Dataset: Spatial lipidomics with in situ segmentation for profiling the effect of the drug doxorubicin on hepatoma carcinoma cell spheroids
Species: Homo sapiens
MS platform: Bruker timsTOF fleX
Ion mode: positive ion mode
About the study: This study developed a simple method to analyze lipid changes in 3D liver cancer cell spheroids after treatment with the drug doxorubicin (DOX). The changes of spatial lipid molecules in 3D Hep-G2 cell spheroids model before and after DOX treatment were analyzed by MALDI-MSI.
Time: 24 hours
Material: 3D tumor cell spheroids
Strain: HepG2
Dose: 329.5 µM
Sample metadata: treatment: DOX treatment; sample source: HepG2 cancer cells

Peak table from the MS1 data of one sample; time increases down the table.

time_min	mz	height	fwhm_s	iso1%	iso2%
2.46	395.111	6.6e3	1	-	-
2.47	361.967	5.5e3	1	37	8
2.47	732.544	4.8e3	1	-	-
2.47	760.575	5.9e3	1	48	14
2.47	184.070	1.2e4	2	-	-
2.48	273.035	1.1e4	1	-	-
2.48	527.151	4.9e3	2	-	-
2.49	395.110	7.0e3	2	17	4
2.49	239.102	4.7e3	1	-	-
2.49	261.084	4.4e3	1	11	-
2.50	760.574	9.8e3	2	-	-
2.50	732.544	7.4e3	1	47	-
2.50	786.590	5.9e3	1	47	-
2.50	758.559	4.8e3	1	49	-
2.51	361.967	8.4e3	1	-	-
2.51	761.578	4.0e3	2	28	-
2.51	239.102	5.2e3	1	-	-
2.52	395.110	9.7e3	1	13	4
2.52	527.151	6.0e3	1	18	6
2.52	261.084	5.8e3	1	10	6
2.52	283.066	4.4e3	1	11	-
2.53	501.114	4.0e3	1	25	-
2.53	239.102	5.2e3	1	10	4
2.55	273.035	1.4e4	2	19	-
2.55	184.070	1.7e4	1	5	-
2.55	786.590	4.5e3	2	47	21
2.55	758.559	4.2e3	1	44	-
2.55	361.967	8.0e3	1	29	8
2.56	760.574	7.8e3	1	-	-
2.56	732.544	6.4e3	2	-	-
2.56	395.110	5.6e3	1	15	-
2.56	239.102	4.2e3	1	-	-
2.56	527.151	4.2e3	1	-	-
2.58	395.110	7.6e3	1	-	-
2.58	527.151	5.3e3	1	26	5
2.58	261.084	4.2e3	1	-	-
2.59	239.102	4.3e3	1	13	6
2.61	433.232	4.2e3	1	39	-
2.61	184.070	1.7e4	2	6	-
2.61	361.967	1.5e4	1	37	7
2.61	760.574	1.1e4	2	48	10
2.61	732.543	9.8e3	2	42	19
2.61	758.559	6.5e3	2	42	-
2.61	786.590	5.9e3	2	60	-
2.61	247.084	5.2e3	0	16	-
2.61	357.972	5.1e3	0	22	26
2.61	344.964	4.9e3	1	22	-
2.61	274.270	4.0e3	2	18	-
2.62	239.102	7.6e3	0	7	5
2.62	395.110	1.2e4	1	16	4
2.62	527.151	8.2e3	1	19	7
2.62	261.084	7.3e3	1	11	7
2.62	283.066	4.9e3	1	9	-
2.62	381.074	4.0e3	1	11	10
2.63	283.066	5.1e3	1	-	-
2.63	395.110	9.5e3	1	13	4
2.63	261.084	5.9e3	1	8	6
2.67	760.574	1.4e4	2	46	11
2.67	732.543	1.1e4	2	47	26
2.67	786.590	8.4e3	1	47	23
2.67	433.232	7.8e3	1	33	-
2.67	758.559	7.0e3	1	48	-
2.67	361.967	1.1e4	1	37	7
2.67	357.972	4.8e3	1	29	24
2.67	344.964	4.7e3	1	17	6
2.67	382.820	5.8e3	0	-	-
2.67	496.714	4.8e3	0	-	-
2.68	395.110	1.1e4	1	12	3
2.68	527.151	7.4e3	1	20	-
2.68	261.084	6.5e3	1	10	6
2.68	239.102	5.7e3	1	14	-
2.69	283.066	6.4e3	0	-	-
2.69	501.114	4.0e3	1	27	-
2.71	239.102	4.8e3	1	-	-
2.73	760.574	8.7e3	1	-	-
2.73	184.070	1.8e4	1	6	-
2.73	732.544	7.4e3	1	45	19
2.73	786.590	5.3e3	1	-	-
2.73	758.559	4.8e3	1	56	-
2.74	361.967	1.0e4	1	-	-
2.74	433.233	4.1e3	0	30	12
2.75	395.110	9.2e3	1	13	4
2.75	527.151	6.6e3	1	19	6
2.75	261.084	5.4e3	1	11	8
2.75	239.102	4.3e3	1	16	-
2.75	283.066	4.9e3	1	10	-
2.77	184.070	9.9e3	1	-	-
2.77	273.035	8.6e3	1	-	-
2.77	760.575	5.8e3	1	47	-
2.77	732.544	5.1e3	1	43	-
2.78	395.111	9.0e3	2	-	-
2.78	261.084	4.3e3	2	10	8
2.78	367.105	6.4e3	2	-	-
2.79	239.102	4.6e3	2	-	-
2.79	527.151	7.0e3	1	19	-
2.81	760.575	9.6e3	1	41	-
2.81	732.544	8.2e3	1	48	19
2.81	786.590	5.7e3	1	51	18
2.81	758.559	5.7e3	1	-	-
2.81	344.964	5.6e3	0	22	4
